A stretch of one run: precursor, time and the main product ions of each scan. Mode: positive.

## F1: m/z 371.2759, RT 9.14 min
371.278:100 353.989:16 338.935:17 334.938:17 329.118:16 325.212:17 314.830:19 313.222:14 311.951:16 310.835:17 309.942:25 300.925:14 298.944:16 288.983:15 284.975:14 282.926:15 279.984:17 271.929:14 265.951:16 261.169:15 258.865:14 252.981:15 251.884:14 249.964:16 227.981:15 226.110:15 224.079:26 223.969:17 218.879:18 214.924:15 185.949:14 179.997:16 173.914:14 171.948:17 99.989:17

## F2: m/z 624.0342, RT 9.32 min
624.030:3 622.029:100 558.018:5 541.010:2 540.005:13 477.986:5 475.989:3 455.986:5 413.969:2 393.970:4 351.960:2

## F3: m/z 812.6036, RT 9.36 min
771.938:12 709.982:12 686.334:14 654.638:13 650.322:14 642.953:11 641.778:11 638.806:12 632.379:12 627.527:27 619.607:13 608.206:14 585.833:13 577.940:13 546.026:13 522.871:12 509.572:12 380.243:11 355.181:12 327.146:13 282.297:12 278.903:13 275.140:20 258.100:12 239.238:13 213.084:13 207.999:19 193.156:12 184.073:100 131.006:11 130.060:11 120.077:12 107.967:12 107.084:14 98.988:11 98.101:12

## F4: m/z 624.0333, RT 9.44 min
624.031:4 622.029:100 558.016:5 540.005:18 477.991:7 476.995:2 475.992:5 457.981:2 455.987:4 415.973:2 395.977:2 393.969:3

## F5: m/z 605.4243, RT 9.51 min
605.423:100 564.797:12 547.842:13 514.143:11 494.376:11 489.979:11 479.877:12 465.958:13 452.012:13 451.026:11 450.954:11 450.076:14 448.999:11 444.855:12 429.014:12 425.871:13 416.363:13 398.964:12 391.936:10 377.903:14 373.924:13 371.934:12 371.044:12 366.096:10 354.023:10 344.346:11 337.690:10 324.398:11 319.979:10 313.842:13 290.868:11 274.985:11 274.088:10 219.023:12 183.030:12 121.023:11

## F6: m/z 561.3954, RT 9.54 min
561.396:100 553.479:10 535.958:11 504.853:10 503.918:11 498.723:10 496.401:10 482.291:13 481.042:12 475.965:11 471.914:10 468.216:12 441.989:13 441.529:9 439.753:10 438.823:10 437.053:10 426.031:10 424.389:9 410.334:12 405.210:11 400.931:10 387.970:11 379.867:12 373.974:10 371.857:9 368.888:10 367.411:10 316.683:11 306.001:12 293.187:11 223.011:9 193.997:11 188.925:9 136.070:11 134.921:10

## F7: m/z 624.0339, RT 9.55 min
624.032:4 622.030:100 558.013:4 541.012:3 540.005:11 477.989:5 475.990:4 455.984:4 415.972:2 413.979:2 393.971:2

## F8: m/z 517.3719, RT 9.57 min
517.373:100 504.352:8 477.173:9 460.980:9 454.495:9 452.189:8 443.199:9 442.780:11 424.098:9 418.860:9 417.855:9 404.849:9 399.133:10 389.481:8 388.809:9 388.092:9 381.976:13 371.864:10 366.877:9 358.399:10 342.885:11 335.700:9 329.924:9 288.331:9 287.058:12 286.927:10 279.102:9 276.968:9 257.950:8 249.911:9 225.049:9 202.012:8 191.087:9 188.909:9 160.987:8 158.933:8

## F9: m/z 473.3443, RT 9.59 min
473.342:100 470.018:8 453.333:8 442.391:7 433.204:8 424.164:7 417.041:8 389.716:7 380.395:8 377.037:7 376.990:8 372.099:7 358.399:7 354.933:7 354.259:9 347.207:7 346.888:7 335.364:7 327.960:9 322.386:8 321.098:7 312.951:9 312.107:7 303.001:8 297.929:9 280.981:7 245.173:7 232.879:7 224.912:8 222.967:8 214.916:7 210.868:7 179.139:7 175.917:7 162.917:7 132.926:10

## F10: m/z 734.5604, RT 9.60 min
734.566:9 676.065:6 672.948:6 646.658:8 644.015:22 630.659:7 624.019:6 608.579:9 580.772:7 580.124:9 572.839:8 570.819:11 562.807:7 562.604:7 554.804:8 530.540:8 502.222:8 480.749:6 474.859:7 474.681:7 471.175:6 461.360:7 460.326:7 445.473:7 437.790:8 417.228:8 392.373:7 375.261:6 370.978:7 332.248:8 301.195:7 209.109:6 185.074:11 184.073:100 104.107:6 52.973:7

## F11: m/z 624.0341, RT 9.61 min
624.032:2 622.029:100 558.015:5 540.005:18 477.987:5 475.992:2 455.985:3 413.979:3 393.967:6 331.955:2

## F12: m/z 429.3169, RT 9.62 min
429.318:100 390.896:9 388.837:8 387.347:8 385.238:8 374.887:9 369.902:8 363.044:8 361.941:7 339.222:8 338.968:9 333.919:8 328.057:10 321.190:9 320.253:10 318.904:8 312.064:8 311.063:7 310.986:10 310.954:10 301.990:9 295.199:14 286.933:8 273.818:8 265.997:8 260.951:10 243.869:7 233.064:7 216.989:10 202.958:8 173.012:10 164.987:7 148.992:10 130.999:8 126.002:9 97.985:7

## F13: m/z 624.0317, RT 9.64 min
624.035:4 622.029:100 558.017:5 541.005:2 540.005:17 477.989:6 475.993:3 455.987:3 415.972:2 413.979:3 393.969:3 351.957:2 331.953:3

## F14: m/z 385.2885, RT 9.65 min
385.291:100 367.338:9 345.044:10 337.226:8 325.327:9 314.855:9 311.776:8 303.149:12 298.938:13 298.067:9 294.890:9 289.891:8 286.910:10 283.988:11 280.921:12 278.036:9 277.913:9 274.937:13 270.966:10 267.941:9 263.322:9 259.981:10 254.884:9 251.992:9 244.821:9 235.964:11 232.970:10 231.947:10 227.936:10 226.901:9 224.968:8 215.035:9 208.936:10 187.947:8 151.037:9 98.970:8

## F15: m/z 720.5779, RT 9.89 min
656.340:10 633.156:11 622.042:11 618.167:11 609.798:12 594.522:12 582.265:14 577.831:11 575.880:10 574.787:11 569.603:11 563.804:10 532.779:11 510.449:16 488.003:10 487.361:11 482.925:11 408.092:10 402.107:12 391.845:12 382.899:10 375.107:11 306.081:11 292.990:10 290.939:11 288.159:18 267.157:10 237.932:12 185.098:11 185.077:18 184.072:100 179.832:10 175.052:11 129.101:13 104.112:13 90.998:12

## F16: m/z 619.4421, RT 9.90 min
619.441:23 558.013:26 540.991:9 540.006:100 520.005:8 478.991:10 477.986:46 475.995:59 455.984:23 416.956:9 415.968:15 413.981:32 411.988:7 395.967:15 393.969:30 373.970:11 371.972:10 353.957:8 352.947:7 351.958:10 333.963:8 332.955:9 331.948:10 311.947:9 309.947:9 290.928:16 289.943:14 271.921:9 268.992:8 267.946:9 247.926:9 246.924:11 245.938:9 226.977:9 186.965:10 125.993:9

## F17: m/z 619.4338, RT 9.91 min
619.435:55 606.039:7 602.033:8 558.019:38 541.005:10 540.007:100 478.981:13 477.989:42 475.995:32 457.981:9 455.989:34 440.935:7 431.963:7 416.957:9 415.973:10 413.977:23 395.959:14 393.970:16 392.058:7 373.973:11 371.971:8 351.960:11 333.945:8 331.956:23 309.954:8 292.047:7 290.926:8 289.949:8 274.931:13 269.938:8 268.990:8 254.931:10 245.932:9 227.999:7 204.977:12 167.999:8

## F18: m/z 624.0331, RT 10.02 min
624.032:3 622.030:100 559.012:2 558.015:7 541.015:4 540.006:17 477.990:6 475.988:4 457.987:3 455.988:4 413.979:4 393.973:4 331.950:3

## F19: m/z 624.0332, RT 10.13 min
624.032:3 622.029:100 558.016:5 540.006:13 477.992:5 475.995:4 455.991:3 393.969:2 290.927:2 289.945:2

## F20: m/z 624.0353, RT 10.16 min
624.030:3 622.029:100 558.018:4 541.006:2 540.004:13 477.988:7 475.989:3 457.980:3 455.984:3 415.974:3 413.980:3 393.974:3

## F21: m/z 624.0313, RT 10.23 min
624.033:4 622.029:100 558.016:6 540.007:15 477.991:6 475.994:6 457.990:2 455.987:3 415.974:2 413.977:3 393.972:3 331.954:2

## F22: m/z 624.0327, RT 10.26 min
624.032:3 622.029:100 558.015:5 541.002:2 540.004:10 477.989:4 475.995:5 455.984:3 413.974:3 351.956:2 331.954:2

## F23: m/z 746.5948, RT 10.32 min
746.597:8 663.692:6 663.395:6 653.991:6 639.496:7 628.971:8 625.158:6 622.038:7 617.276:7 607.441:7 606.540:9 605.564:20 591.512:6 590.094:6 572.623:7 553.006:6 544.804:6 541.219:6 507.526:6 505.796:6 505.344:7 499.167:7 497.159:7 479.044:6 478.962:6 449.945:8 407.850:6 372.406:6 364.021:6 339.287:6 325.061:6 261.160:6 185.075:10 184.073:100 131.022:7 125.003:6

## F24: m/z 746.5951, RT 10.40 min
746.592:8 662.677:6 662.528:6 654.408:8 651.748:6 606.636:6 606.549:15 605.618:5 605.543:21 604.533:5 594.424:6 586.416:6 569.859:6 568.302:6 554.748:6 548.857:5 532.701:7 521.797:5 521.574:7 517.369:5 510.853:6 509.729:6 504.843:5 485.973:5 416.176:5 397.939:6 385.279:5 308.289:7 267.270:6 239.032:6 204.085:5 185.075:9 184.073:100 154.892:5 107.090:5 101.096:6

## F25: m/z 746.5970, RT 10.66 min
746.599:8 744.623:4 668.644:4 666.027:4 665.544:4 662.836:4 649.251:4 638.163:5 635.155:4 620.955:5 618.399:5 606.549:10 605.541:11 604.976:4 595.036:4 584.832:4 537.660:4 526.892:4 519.631:4 507.297:5 506.352:4 504.580:4 504.338:4 478.831:5 477.978:4 474.113:6 357.932:4 341.317:5 328.901:4 306.276:4 185.076:15 184.073:100 183.903:6 130.064:4 128.993:5 125.000:8

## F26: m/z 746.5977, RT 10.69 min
746.607:9 701.976:6 680.652:5 674.193:5 672.690:5 651.988:6 650.591:6 647.017:7 606.547:13 605.538:14 604.535:7 582.024:6 575.501:7 524.939:7 514.206:6 494.819:5 468.856:7 467.183:6 447.752:6 442.169:5 414.448:5 411.484:6 374.209:5 360.334:6 339.217:6 334.818:5 251.152:5 249.260:5 191.772:6 185.074:14 184.073:100 181.158:5 176.993:5 149.102:6 123.114:6 109.027:5

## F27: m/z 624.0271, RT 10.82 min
624.034:2 622.030:100 558.015:4 541.005:2 540.005:15 477.990:4 475.993:4 455.987:6 415.969:2 413.983:3 393.968:3 351.960:3 331.956:3

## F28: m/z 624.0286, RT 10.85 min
622.029:100 558.015:4 540.005:12 477.989:6 475.990:2 455.987:2 413.979:4 393.970:3 331.953:3

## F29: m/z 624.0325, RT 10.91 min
624.035:3 622.029:100 558.018:6 540.007:17 477.992:4 475.989:3 455.988:3 393.973:4 351.959:3 331.951:4

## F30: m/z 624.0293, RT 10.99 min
624.031:3 622.028:100 558.020:6 540.006:15 477.989:6 475.993:3 457.978:2 455.988:4 415.968:4 413.979:3 395.963:2 393.966:3 331.955:2

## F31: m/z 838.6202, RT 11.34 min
838.627:15 836.619:11 836.520:9 823.186:9 766.407:9 704.239:9 681.244:12 655.558:15 654.568:18 653.553:33 652.530:20 651.541:30 648.171:10 618.562:10 618.072:11 605.294:11 596.682:10 578.522:22 577.520:21 577.511:28 567.064:9 554.254:13 553.169:11 520.747:9 490.706:9 464.494:10 461.270:9 429.822:9 353.031:12 331.052:10 267.282:9 184.072:100 175.144:15 124.998:17 120.970:13 87.894:9

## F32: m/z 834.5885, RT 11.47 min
834.580:13 776.575:10 776.530:9 776.024:8 767.025:8 762.088:7 675.428:8 667.790:8 652.530:21 651.532:22 649.510:9 645.949:8 629.534:11 627.618:8 626.352:7 614.781:10 578.512:8 577.515:23 576.386:7 574.701:7 522.183:8 506.356:10 466.177:8 410.068:8 406.043:8 386.277:8 341.309:10 284.029:8 278.943:9 207.995:34 188.917:7 184.073:100 179.186:7 146.978:10 121.104:7 104.106:7

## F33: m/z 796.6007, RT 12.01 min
796.600:10 789.226:6 705.630:5 656.588:6 655.557:9 652.537:6 644.478:6 632.605:7 619.300:7 613.524:9 599.496:6 584.899:5 575.895:6 572.628:6 562.609:8 556.080:6 553.001:5 506.368:7 506.029:6 484.330:6 479.328:11 468.527:6 462.815:5 385.762:6 380.441:6 351.175:7 340.296:7 203.179:6 195.006:7 186.081:6 185.075:6 184.072:100 147.984:5 146.981:18 138.053:6 124.999:6

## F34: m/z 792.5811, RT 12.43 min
792.593:4 789.604:9 783.544:4 735.522:4 734.525:7 654.544:5 622.255:4 616.233:4 607.561:7 606.551:22 605.545:56 604.539:12 603.542:6 589.550:5 588.553:6 577.523:4 528.344:6 507.835:5 478.337:7 450.292:4 400.297:5 354.287:4 352.282:5 342.310:7 283.984:4 267.272:10 265.249:7 264.237:4 195.002:4 186.076:4 185.078:12 184.074:100 146.978:8 119.084:4 98.990:4 96.093:4

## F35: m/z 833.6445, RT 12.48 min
833.647:15 813.615:4 790.501:4 776.533:9 775.563:33 775.540:19 774.582:11 774.511:7 773.511:7 771.513:7 769.602:4 768.580:11 747.479:5 709.497:5 680.818:5 652.531:6 651.528:20 650.588:24 649.517:20 647.500:5 629.558:12 628.532:6 577.505:5 575.504:11 479.423:5 463.213:6 399.076:4 283.026:5 265.001:4 207.996:7 185.072:9 184.074:100 149.124:5 146.982:27 129.075:5 104.106:5

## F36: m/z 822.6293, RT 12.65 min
820.605:7 819.493:5 808.580:13 775.526:7 773.505:6 757.550:7 756.527:7 752.525:6 724.511:6 699.884:6 683.600:11 667.281:6 650.520:6 639.572:7 626.489:8 603.535:6 550.225:6 509.182:6 490.834:6 465.241:7 447.298:5 440.772:6 317.208:6 315.025:6 304.020:6 292.346:6 239.239:6 229.197:5 197.134:6 185.079:7 184.073:100 166.060:6 146.981:8 135.111:7 124.995:6 109.097:6

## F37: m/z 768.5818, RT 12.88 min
768.581:38 712.578:3 711.504:3 710.513:11 709.518:31 708.484:3 707.485:7 631.562:4 629.536:6 628.531:3 627.532:6 626.647:3 599.504:4 586.520:3 585.514:7 584.517:3 577.509:3 564.547:4 563.537:7 503.999:3 486.478:3 478.325:4 427.227:3 204.083:3 195.001:16 186.074:3 185.075:6 184.073:100 178.960:3 163.118:3 146.981:31 135.004:3 124.997:5 117.067:3 107.051:3 104.105:3

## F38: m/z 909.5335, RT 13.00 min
909.534:26 905.509:12 835.536:12 822.387:12 650.512:12 649.504:23 639.924:12 638.952:13 629.533:39 628.525:18 627.668:15 627.527:24 607.588:14 558.279:13 523.135:14 341.299:14 337.281:20 307.980:12 306.036:18 305.979:86 303.987:15 289.980:18 286.987:12 284.031:13 284.011:12 283.020:100 275.034:12 264.150:12 250.213:13 249.118:14 203.174:12 184.072:14 174.134:16 146.978:22 143.076:13 107.080:14

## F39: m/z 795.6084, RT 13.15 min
795.607:10 793.599:5 793.520:4 784.600:5 782.557:7 780.559:4 737.523:4 736.521:5 735.533:5 734.491:5 722.536:4 657.581:5 655.564:4 651.597:4 608.542:7 607.555:10 606.559:4 591.362:4 589.563:4 575.694:4 497.302:4 472.299:4 421.263:4 389.312:4 386.255:4 369.172:3 320.007:4 291.007:3 266.250:3 191.178:4 186.079:4 185.077:5 184.071:100 164.007:4 146.982:6 109.106:3

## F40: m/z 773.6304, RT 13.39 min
773.632:3 771.510:7 756.511:4 729.466:4 711.557:4 634.588:5 633.580:13 631.562:5 629.548:3 589.521:4 577.521:4 565.511:3 545.371:3 472.753:3 400.767:3 386.255:3 363.769:3 313.208:3 278.262:3 247.240:3 235.241:3 204.094:3 195.002:27 191.783:3 186.210:3 185.077:5 184.072:100 163.152:3 155.009:3 146.979:3 145.088:4 135.124:3 124.995:7 107.096:3 104.110:3 95.085:5

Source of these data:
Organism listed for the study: Mus musculus
Instrument: maXis
Preparation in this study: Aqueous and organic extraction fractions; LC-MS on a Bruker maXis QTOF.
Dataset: Mouse dataset
Tags: Mouse
